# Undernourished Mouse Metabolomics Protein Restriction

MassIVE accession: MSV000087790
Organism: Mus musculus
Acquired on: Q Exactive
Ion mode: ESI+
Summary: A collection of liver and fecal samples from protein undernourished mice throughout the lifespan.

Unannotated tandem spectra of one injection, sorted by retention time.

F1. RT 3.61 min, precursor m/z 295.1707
136.0779 | 1.000; 91.0557 | 0.189; 120.0827 | 0.162; 119.0511 | 0.158; 295.1696 | 0.091; 86.0978 | 0.072; 166.0890 | 0.061; 84.0457 | 0.045; 132.1041 | 0.025; 278.1412 | 0.021

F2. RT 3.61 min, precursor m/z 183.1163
124.0777 | 1.000; 166.0889 | 0.279; 113.9655 | 0.278; 183.1158 | 0.210; 56.9433 | 0.090; 138.0936 | 0.089; 96.0823 | 0.083; 110.0621 | 0.068; 131.9764 | 0.067; 159.9718 | 0.060; 141.9606 | 0.054; 72.9381 | 0.049; 97.9704 | 0.045; 79.0555 | 0.026

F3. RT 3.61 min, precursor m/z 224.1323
224.1317 | 1.000; 93.0714 | 0.699; 165.0573 | 0.366; 121.0667 | 0.211; 79.0555 | 0.206; 91.0556 | 0.185; 58.0664 | 0.125; 119.0511 | 0.101; 60.0820 | 0.060; 95.0507 | 0.045; 200.9756 | 0.035; 155.9774 | 0.033; 177.9589 | 0.030; 113.9657 | 0.030

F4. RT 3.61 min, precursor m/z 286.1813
116.0725 | 1.000; 70.0663 | 0.563; 86.0978 | 0.550; 143.1202 | 0.293; 171.1156 | 0.074; 127.0887 | 0.064; 155.0838 | 0.049; 72.0822 | 0.038; 286.1798 | 0.024; 106.0196 | 0.020

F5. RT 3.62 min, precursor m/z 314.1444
268.1009 | 1.000; 212.1103 | 0.138; 286.1121 | 0.119; 184.1149 | 0.062; 70.0662 | 0.028; 86.0980 | 0.023

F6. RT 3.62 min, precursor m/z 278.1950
278.1944 | 1.000; 91.0558 | 0.372; 117.0718 | 0.337; 105.0716 | 0.329; 233.1360 | 0.239; 191.0883 | 0.151; 84.0821 | 0.119; 218.1121 | 0.108; 219.0605 | 0.106; 72.0821 | 0.091; 205.1037 | 0.073; 155.0880 | 0.072; 70.0662 | 0.061; 201.0507 | 0.056

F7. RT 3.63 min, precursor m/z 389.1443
126.0934 | 1.000; 164.0732 | 0.957; 291.1746 | 0.841; 136.0781 | 0.724; 83.0869 | 0.719; 86.0978 | 0.712; 182.0845 | 0.549; 55.0554 | 0.441; 309.1855 | 0.405; 72.0821 | 0.345; 166.0893 | 0.299; 186.1155 | 0.213; 326.1757 | 0.177; 214.1107 | 0.169

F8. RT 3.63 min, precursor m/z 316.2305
72.0819 | 1.000; 102.0930 | 0.570; 86.0978 | 0.393; 171.1519 | 0.312; 199.1476 | 0.250; 123.1186 | 0.146; 81.0711 | 0.117; 199.1838 | 0.100; 116.0723 | 0.099; 84.0821 | 0.093; 70.0663 | 0.084; 55.0554 | 0.069; 227.1790 | 0.050; 173.1313 | 0.045

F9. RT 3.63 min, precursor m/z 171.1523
171.1519 | 1.000; 72.0456 | 0.895; 89.0724 | 0.895; 83.0868 | 0.302; 55.0554 | 0.278; 148.9794 | 0.150; 111.0460 | 0.115; 125.0979 | 0.103; 130.9686 | 0.099; 93.0712 | 0.099; 111.0823 | 0.098; 89.9414 | 0.090; 99.0456 | 0.087; 107.0873 | 0.087

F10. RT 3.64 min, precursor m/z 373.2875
84.0821 | 1.000; 129.1043 | 0.622; 373.2863 | 0.376; 86.0977 | 0.311; 72.0819 | 0.089; 70.0663 | 0.056; 242.1894 | 0.055; 101.1092 | 0.047; 197.1675 | 0.044; 245.1887 | 0.037; 56.0507 | 0.035; 152.1459 | 0.033; 116.0719 | 0.023; 224.1783 | 0.022

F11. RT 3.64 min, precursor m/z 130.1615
130.1611 | 1.000; 88.1135 | 0.489; 74.0975 | 0.106; 57.0710 | 0.080; 87.0054 | 0.059; 74.0247 | 0.040; 84.0821 | 0.019; 78.0000 | 0.016; 84.0457 | 0.015; 86.0977 | 0.014; 71.9305 | 0.011; 113.9649 | 0.011

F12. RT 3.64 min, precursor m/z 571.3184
70.0663 | 1.000; 230.1172 | 0.974; 72.0819 | 0.360; 86.0978 | 0.291; 215.1428 | 0.231; 84.0458 | 0.086; 133.0629 | 0.084; 213.0901 | 0.079; 102.0565 | 0.074; 243.1378 | 0.069; 84.0822 | 0.066; 329.1876 | 0.061; 129.0681 | 0.046; 170.1203 | 0.044

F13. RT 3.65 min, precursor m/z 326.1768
86.0978 | 1.000; 186.1155 | 0.720; 70.0663 | 0.370; 214.1109 | 0.266; 113.0729 | 0.255; 101.0249 | 0.131; 183.1523 | 0.114; 69.0710 | 0.106; 211.1474 | 0.083; 168.1047 | 0.078; 100.0407 | 0.073; 229.1587 | 0.061; 116.0724 | 0.051; 326.1771 | 0.050

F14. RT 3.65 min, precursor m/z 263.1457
104.0545 | 1.000; 56.0506 | 0.573; 120.0827 | 0.356; 61.0118 | 0.311; 116.0725 | 0.305; 263.1447 | 0.207; 70.0662 | 0.099; 86.0977 | 0.089; 209.1198 | 0.084; 132.1042 | 0.064; 191.1097 | 0.058; 215.1419 | 0.058; 74.0614 | 0.044; 227.1318 | 0.037

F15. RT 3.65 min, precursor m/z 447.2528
72.0819 | 1.000; 219.1374 | 0.377; 201.1266 | 0.348; 229.1219 | 0.342; 86.0978 | 0.274; 132.1041 | 0.169; 102.0565 | 0.166; 60.0455 | 0.156; 84.0457 | 0.112; 173.1307 | 0.109; 55.0553 | 0.080; 316.1543 | 0.078; 183.1154 | 0.049; 429.2401 | 0.044

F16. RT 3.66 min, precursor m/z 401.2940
70.0663 | 1.000; 401.2931 | 0.663; 86.0978 | 0.230; 229.1579 | 0.189; 124.0779 | 0.180; 112.0887 | 0.171; 225.1749 | 0.106; 183.1523 | 0.065; 60.0568 | 0.064; 271.1812 | 0.059; 288.2083 | 0.056; 71.0503 | 0.054; 84.0822 | 0.045; 157.1111 | 0.035

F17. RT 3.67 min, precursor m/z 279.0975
279.0972 | 1.000; 149.0257 | 0.765; 219.0607 | 0.311; 204.0467 | 0.220; 201.0496 | 0.181; 108.0461 | 0.146; 124.0891 | 0.145; 92.0511 | 0.105; 156.0137 | 0.087; 84.0821 | 0.065; 91.0555 | 0.054; 57.0710 | 0.049; 117.0717 | 0.046; 121.0301 | 0.046

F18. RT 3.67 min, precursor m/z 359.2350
86.0977 | 1.000; 72.0819 | 0.975; 132.1039 | 0.839; 182.1316 | 0.650; 183.1158 | 0.610; 83.0617 | 0.499; 341.2233 | 0.497; 84.0457 | 0.461; 138.0935 | 0.315; 70.0662 | 0.265; 200.1422 | 0.254; 228.1378 | 0.175; 210.1268 | 0.168; 155.1205 | 0.163

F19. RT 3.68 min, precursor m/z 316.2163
102.0930 | 1.000; 316.2166 | 0.462; 123.1188 | 0.177; 81.0711 | 0.123; 72.0819 | 0.101; 84.0820 | 0.080; 86.0978 | 0.071; 115.0408 | 0.050; 62.0612 | 0.045; 128.1091 | 0.034; 199.1466 | 0.032; 171.1521 | 0.028; 95.0871 | 0.023

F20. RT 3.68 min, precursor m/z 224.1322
224.1316 | 1.000; 93.0714 | 0.667; 165.0573 | 0.354; 121.0666 | 0.204; 79.0555 | 0.199; 91.0557 | 0.162; 58.0663 | 0.148; 60.0820 | 0.088; 119.0509 | 0.072; 95.0506 | 0.064; 155.9770 | 0.035; 200.9757 | 0.034; 103.0561 | 0.034; 177.9594 | 0.030

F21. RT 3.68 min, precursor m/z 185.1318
126.0934 | 1.000; 83.0868 | 0.548; 55.0554 | 0.260; 185.1314 | 0.249; 116.9739 | 0.116; 117.9814 | 0.107; 168.1044 | 0.054; 114.9585 | 0.045; 60.0456 | 0.028; 115.9656 | 0.027; 86.0976 | 0.025; 161.9721 | 0.020

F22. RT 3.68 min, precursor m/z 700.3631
230.1170 | 1.000; 70.0662 | 0.957; 86.0977 | 0.554; 84.0457 | 0.272; 259.0963 | 0.261; 102.0565 | 0.259; 231.1009 | 0.224; 372.1820 | 0.215; 213.0902 | 0.164; 241.0854 | 0.135; 72.0819 | 0.128; 471.2521 | 0.120; 167.0840 | 0.085; 195.0795 | 0.079

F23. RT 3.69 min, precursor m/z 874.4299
70.0663 | 1.000; 102.0566 | 0.886; 230.1172 | 0.576; 84.0457 | 0.509; 86.0977 | 0.364; 157.0632 | 0.304; 645.3200 | 0.302; 546.2469 | 0.289; 60.0455 | 0.281; 72.0818 | 0.210; 129.0677 | 0.189; 241.0862 | 0.160; 217.0852 | 0.155; 259.0966 | 0.150

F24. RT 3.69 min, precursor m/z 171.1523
171.1519 | 1.000; 72.0456 | 0.885; 89.0723 | 0.867; 83.0869 | 0.331; 55.0554 | 0.248; 148.9795 | 0.181; 89.9413 | 0.121; 130.9684 | 0.089; 111.0451 | 0.080; 86.0980 | 0.080; 107.9520 | 0.066; 111.0823 | 0.049; 93.0711 | 0.045; 79.0557 | 0.041

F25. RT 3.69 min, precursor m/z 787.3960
70.0663 | 1.000; 230.1171 | 0.712; 217.0853 | 0.568; 189.0901 | 0.522; 102.0567 | 0.315; 459.2150 | 0.306; 86.0978 | 0.274; 558.2845 | 0.246; 84.0457 | 0.243; 346.1292 | 0.208; 154.0522 | 0.208; 60.0456 | 0.202; 126.0569 | 0.188; 72.0820 | 0.183

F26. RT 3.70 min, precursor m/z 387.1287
164.0732 | 1.000; 182.0842 | 0.741; 136.0780 | 0.537; 86.0977 | 0.171; 138.0936 | 0.122; 70.0662 | 0.091; 126.0936 | 0.085; 72.0820 | 0.081; 124.0778 | 0.067; 307.1702 | 0.044; 84.0822 | 0.041; 111.0571 | 0.030; 169.9134 | 0.024; 279.0905 | 0.023

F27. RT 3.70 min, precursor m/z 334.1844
86.0978 | 1.000; 70.0662 | 0.548; 157.1359 | 0.419; 185.1318 | 0.299; 169.0995 | 0.148; 150.0606 | 0.140; 141.1046 | 0.136; 221.0985 | 0.102; 104.0544 | 0.076; 188.0732 | 0.074; 137.0982 | 0.064; 69.0711 | 0.061; 120.0829 | 0.048; 166.0900 | 0.039

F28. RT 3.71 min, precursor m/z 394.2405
86.0977 | 1.000; 72.0819 | 0.479; 185.1678 | 0.368; 70.0662 | 0.301; 213.1629 | 0.223; 120.0829 | 0.162; 230.1176 | 0.090; 233.1684 | 0.081; 69.0710 | 0.079; 84.0821 | 0.048; 136.0781 | 0.047; 189.0907 | 0.047; 55.0553 | 0.046; 182.0845 | 0.046

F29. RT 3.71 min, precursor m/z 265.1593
72.0819 | 1.000; 120.0828 | 0.113; 55.0554 | 0.107; 166.0889 | 0.101; 265.1585 | 0.056

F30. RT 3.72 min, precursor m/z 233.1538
86.0978 | 1.000; 146.1199 | 0.782; 60.0456 | 0.557; 173.1312 | 0.367; 233.1534 | 0.188; 87.0566 | 0.064; 201.1270 | 0.058; 151.0781 | 0.030; 70.0298 | 0.029

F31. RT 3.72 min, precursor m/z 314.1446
268.1008 | 1.000; 212.1099 | 0.141; 86.0978 | 0.130; 70.0663 | 0.115; 286.1124 | 0.114; 184.1151 | 0.063; 116.0722 | 0.029; 84.0820 | 0.025; 171.1172 | 0.022; 243.1374 | 0.021; 72.0821 | 0.021

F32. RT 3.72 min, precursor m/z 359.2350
86.0978 | 1.000; 72.0819 | 0.786; 132.1040 | 0.642; 83.0617 | 0.517; 183.1161 | 0.454; 84.0457 | 0.433; 182.1314 | 0.428; 341.2232 | 0.392; 138.0935 | 0.208; 200.1423 | 0.200; 70.0663 | 0.164; 228.1372 | 0.153; 84.0821 | 0.126; 210.1270 | 0.119

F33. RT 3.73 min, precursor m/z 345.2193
72.0819 | 1.000; 186.1266 | 0.708; 214.1221 | 0.505; 86.0977 | 0.326; 127.0886 | 0.226; 141.1045 | 0.212; 169.0999 | 0.148; 87.0568 | 0.138; 200.1422 | 0.112; 98.0251 | 0.078; 110.0255 | 0.065; 99.0933 | 0.058; 132.1039 | 0.058; 228.1376 | 0.053

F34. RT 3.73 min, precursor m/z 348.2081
70.0662 | 1.000; 86.0978 | 0.568; 173.1313 | 0.280; 72.0818 | 0.177; 201.1261 | 0.156; 60.0455 | 0.129; 213.0907 | 0.111; 84.0457 | 0.096; 230.1174 | 0.095; 185.0952 | 0.095; 87.0566 | 0.091; 120.0828 | 0.068; 102.0564 | 0.063; 157.1000 | 0.061

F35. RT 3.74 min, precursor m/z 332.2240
173.1312 | 1.000; 201.1266 | 0.494; 72.0819 | 0.392; 74.0612 | 0.252; 128.1089 | 0.173; 101.0725 | 0.172; 86.0978 | 0.164; 56.0506 | 0.083; 84.0458 | 0.063; 110.0980 | 0.059; 129.1043 | 0.057; 259.1927 | 0.057; 203.1309 | 0.051; 121.1032 | 0.047

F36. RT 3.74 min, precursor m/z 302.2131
86.0978 | 1.000; 72.0819 | 0.958; 143.1200 | 0.686; 171.1156 | 0.361; 157.1361 | 0.324; 185.1317 | 0.242; 132.1043 | 0.116; 69.0710 | 0.079; 189.1258 | 0.072; 70.0662 | 0.048; 66.8950 | 0.038

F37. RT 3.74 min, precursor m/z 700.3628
230.1170 | 1.000; 70.0663 | 0.947; 86.0977 | 0.527; 84.0457 | 0.238; 102.0566 | 0.238; 259.0962 | 0.235; 372.1820 | 0.207; 231.1009 | 0.206; 213.0904 | 0.152; 241.0856 | 0.136; 471.2514 | 0.119; 72.0819 | 0.119; 133.0629 | 0.077; 167.0843 | 0.074

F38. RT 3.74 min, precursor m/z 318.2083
159.1154 | 1.000; 72.0819 | 0.648; 187.1107 | 0.380; 86.0978 | 0.213; 60.0455 | 0.206; 114.0932 | 0.180; 87.0567 | 0.177; 173.1311 | 0.078; 132.1039 | 0.062; 55.0553 | 0.034

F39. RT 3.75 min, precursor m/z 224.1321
224.1316 | 1.000; 93.0714 | 0.685; 165.0573 | 0.392; 79.0555 | 0.253; 121.0668 | 0.212; 91.0557 | 0.180; 58.0663 | 0.129; 60.0820 | 0.088; 119.0511 | 0.083; 95.0505 | 0.050; 155.9770 | 0.050; 200.9754 | 0.044; 105.0464 | 0.033; 113.9656 | 0.032

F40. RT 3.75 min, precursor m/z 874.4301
70.0663 | 1.000; 102.0566 | 0.763; 230.1176 | 0.610; 84.0458 | 0.591; 86.0979 | 0.410; 157.0636 | 0.318; 645.3175 | 0.314; 72.0819 | 0.269; 60.0456 | 0.244; 286.1076 | 0.233; 546.2485 | 0.223; 129.0678 | 0.209; 259.0965 | 0.202; 329.1873 | 0.164

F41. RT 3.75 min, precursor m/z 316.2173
102.0929 | 1.000; 316.2164 | 0.484; 123.1189 | 0.196; 81.0711 | 0.146; 84.0822 | 0.119; 86.0977 | 0.076; 174.0401 | 0.053; 62.0611 | 0.050; 128.1092 | 0.050; 115.0408 | 0.049; 95.0870 | 0.040; 156.0139 | 0.031; 67.0555 | 0.030; 79.0556 | 0.028

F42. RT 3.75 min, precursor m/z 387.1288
164.0732 | 1.000; 182.0841 | 0.635; 136.0779 | 0.572; 138.0937 | 0.173; 124.0778 | 0.121; 126.0933 | 0.096; 86.0978 | 0.059; 307.1705 | 0.049; 70.0663 | 0.039; 72.0819 | 0.038; 152.0730 | 0.034; 289.1588 | 0.034; 122.0619 | 0.022

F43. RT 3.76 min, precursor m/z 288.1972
129.1043 | 1.000; 72.0819 | 0.956; 157.0996 | 0.366; 86.0978 | 0.315; 132.1041 | 0.172; 143.1202 | 0.072; 55.0555 | 0.043; 171.1156 | 0.027

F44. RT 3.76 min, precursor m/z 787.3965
70.0663 | 1.000; 230.1167 | 0.719; 217.0856 | 0.592; 189.0899 | 0.499; 459.2133 | 0.310; 558.2850 | 0.303; 346.1310 | 0.259; 102.0565 | 0.249; 86.0976 | 0.225; 154.0521 | 0.198; 126.0571 | 0.174; 72.0819 | 0.156; 84.0458 | 0.139; 60.0455 | 0.125

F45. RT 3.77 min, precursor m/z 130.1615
130.1611 | 1.000; 88.1134 | 0.550; 87.0054 | 0.122; 74.0975 | 0.079; 57.0710 | 0.070; 74.0248 | 0.045; 77.9999 | 0.031; 113.9654 | 0.019; 86.0978 | 0.017; 84.0458 | 0.017; 84.0820 | 0.017; 71.9304 | 0.013; 89.9413 | 0.012

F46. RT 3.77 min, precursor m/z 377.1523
377.1511 | 1.000; 243.0913 | 0.736; 172.0896 | 0.309; 69.0347 | 0.144; 216.0803 | 0.125; 57.0346 | 0.096; 99.0455 | 0.066; 198.0692 | 0.064; 86.0979 | 0.055; 71.0502 | 0.050; 70.0661 | 0.050; 200.0848 | 0.047; 173.1315 | 0.038; 71.0138 | 0.036

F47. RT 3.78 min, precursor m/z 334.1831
70.0663 | 1.000; 86.0978 | 0.959; 157.1361 | 0.415; 263.1433 | 0.213; 150.0608 | 0.204; 185.1313 | 0.204; 129.1046 | 0.186; 72.0818 | 0.184; 169.0995 | 0.144; 141.1044 | 0.135; 157.0996 | 0.115; 334.1815 | 0.088; 173.1312 | 0.080; 133.0335 | 0.071

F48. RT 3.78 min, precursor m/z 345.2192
72.0819 | 1.000; 186.1268 | 0.439; 214.1219 | 0.311; 86.0977 | 0.252; 141.1044 | 0.175; 127.0887 | 0.125; 169.0998 | 0.097; 87.0567 | 0.094; 84.0821 | 0.090; 200.1426 | 0.088; 98.0251 | 0.061; 246.1487 | 0.046; 132.1039 | 0.041; 55.0553 | 0.037

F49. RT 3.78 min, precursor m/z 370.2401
110.0730 | 1.000; 370.2389 | 0.843; 156.0793 | 0.167; 324.2330 | 0.149; 95.0619 | 0.116; 83.0617 | 0.095; 93.0462 | 0.068; 112.0888 | 0.033; 95.0870 | 0.026; 81.0712 | 0.022; 111.0572 | 0.020

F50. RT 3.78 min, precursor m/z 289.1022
289.1016 | 1.000; 72.0819 | 0.704; 129.1044 | 0.492; 157.0997 | 0.198; 86.0978 | 0.166; 132.1039 | 0.094; 130.1081 | 0.084; 73.0853 | 0.069; 158.1039 | 0.051; 55.0553 | 0.043; 243.0956 | 0.036; 87.1010 | 0.031; 143.1201 | 0.025; 189.1265 | 0.025

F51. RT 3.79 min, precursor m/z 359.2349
72.0819 | 1.000; 228.1382 | 0.290; 86.0978 | 0.234; 84.0456 | 0.130; 117.1040 | 0.124; 132.1039 | 0.103; 242.1531 | 0.103; 55.0554 | 0.079; 83.0617 | 0.066; 70.0662 | 0.062; 359.2343 | 0.062; 211.1110 | 0.059; 143.1202 | 0.044; 120.0823 | 0.042

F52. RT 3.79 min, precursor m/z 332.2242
173.1312 | 1.000; 72.0819 | 0.528; 201.1265 | 0.500; 74.0612 | 0.249; 101.0728 | 0.215; 86.0977 | 0.170; 128.1088 | 0.141; 259.1935 | 0.117; 203.1308 | 0.096; 139.1140 | 0.092; 56.0506 | 0.083; 121.1031 | 0.079; 84.0457 | 0.060; 70.0663 | 0.054

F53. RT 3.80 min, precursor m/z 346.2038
72.0819 | 1.000; 187.1108 | 0.514; 86.0978 | 0.381; 215.1063 | 0.287; 142.0889 | 0.119; 169.1000 | 0.112; 55.0554 | 0.106; 132.1041 | 0.100; 247.1323 | 0.096; 201.1263 | 0.080; 185.1678 | 0.079; 88.0407 | 0.078; 134.0837 | 0.062; 127.0885 | 0.055

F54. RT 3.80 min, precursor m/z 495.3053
495.3055 | 1.000; 84.0822 | 0.424; 112.1138 | 0.361; 86.0979 | 0.246; 100.0772 | 0.235; 225.0947 | 0.220; 70.0663 | 0.169; 72.0820 | 0.163; 155.1206 | 0.142; 421.2168 | 0.131; 213.0939 | 0.124; 271.0997 | 0.109; 120.0827 | 0.106; 253.0894 | 0.096

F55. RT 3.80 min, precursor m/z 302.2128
72.0820 | 1.000; 143.1203 | 0.612; 171.1156 | 0.403; 86.0978 | 0.206; 132.1041 | 0.102; 157.1361 | 0.048; 55.0555 | 0.047; 203.1420 | 0.041

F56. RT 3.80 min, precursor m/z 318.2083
72.0819 | 1.000; 159.1154 | 0.742; 187.1108 | 0.512; 86.0978 | 0.290; 60.0455 | 0.247; 219.1374 | 0.226; 132.1041 | 0.167; 114.0934 | 0.120; 173.1314 | 0.100; 55.0555 | 0.081; 87.0567 | 0.080; 201.1270 | 0.039; 318.2083 | 0.035; 96.0822 | 0.021

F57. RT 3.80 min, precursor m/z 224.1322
224.1316 | 1.000; 93.0714 | 0.673; 165.0574 | 0.361; 121.0667 | 0.246; 79.0555 | 0.231; 91.0557 | 0.144; 58.0663 | 0.143; 119.0511 | 0.090; 60.0818 | 0.076; 95.0507 | 0.043; 200.9757 | 0.038; 105.0464 | 0.035; 177.9590 | 0.035; 77.0397 | 0.032

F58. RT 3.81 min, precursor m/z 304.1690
72.0819 | 1.000; 188.0736 | 0.463; 205.1008 | 0.386; 146.0623 | 0.206; 304.1704 | 0.162; 113.0614 | 0.114; 159.0939 | 0.113; 132.0829 | 0.083; 55.0553 | 0.074; 144.0833 | 0.071; 287.1447 | 0.064; 73.0850 | 0.053; 144.1233 | 0.049; 143.1204 | 0.049

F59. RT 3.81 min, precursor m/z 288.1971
72.0819 | 1.000; 129.1043 | 0.762; 157.0997 | 0.373; 86.0978 | 0.262; 132.1040 | 0.195; 189.1264 | 0.063; 55.0554 | 0.057; 143.1200 | 0.057

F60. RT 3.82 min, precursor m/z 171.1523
171.1517 | 1.000; 72.0456 | 0.939; 89.0723 | 0.911; 83.0868 | 0.276; 55.0554 | 0.255; 72.0819 | 0.237; 148.9794 | 0.121; 130.9686 | 0.087; 89.9414 | 0.085; 143.1204 | 0.039; 107.0872 | 0.038; 109.0663 | 0.038; 107.9527 | 0.037; 76.0487 | 0.030
